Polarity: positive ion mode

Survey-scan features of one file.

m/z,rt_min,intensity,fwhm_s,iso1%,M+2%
414.336,6.22,5.3e3,3,26,-
508.342,6.22,5.2e3,4,-,-
412.339,6.22,4.8e3,2,-,-
229.142,6.22,4.4e3,2,-,-
481.310,6.23,8.7e3,4,20,-
231.907,6.23,4.8e3,6,-,-
236.999,6.23,4.1e3,4,-,-
478.545,6.24,1.3e4,2,-,-
504.307,6.24,2.3e4,3,21,-
239.665,6.24,1.6e4,3,36,-
303.232,6.24,6.5e3,3,20,-
505.310,6.25,5.7e3,2,-,-
125.086,6.25,4.6e3,14,-,-
126.994,6.25,3.9e3,3,-,-
796.539,6.25,1.5e4,3,40,10
292.653,6.26,2.0e4,3,35,-
600.347,6.26,4.1e3,3,-,-
292.657,6.27,2.0e4,3,36,-
757.467,6.27,1.5e4,3,33,-
390.335,6.27,4.6e3,3,-,-
125.083,6.27,4.4e3,5,-,-
548.297,6.27,3.9e3,3,32,-
291.253,6.28,2.5e4,3,18,-
336.312,6.28,1.7e4,3,18,-
568.338,6.28,1.6e4,2,26,-
316.229,6.28,6.9e3,3,-,-
151.096,6.28,6.7e3,2,-,-
555.234,6.28,6.4e3,3,26,-
375.206,6.28,4.3e3,2,-,-
357.263,6.28,3.6e4,3,-,-
335.278,6.28,2.2e4,3,-,-
255.628,6.28,1.9e4,2,25,-
473.269,6.28,1.8e4,2,48,-
538.246,6.28,1.2e4,3,33,-
490.223,6.28,1.1e4,3,21,-
358.262,6.28,6.2e3,3,-,-
510.213,6.28,5.4e3,2,-,-
265.596,6.28,5.3e3,3,-,-
380.335,6.28,5.3e3,3,24,-
560.225,6.28,4.3e3,3,-,-
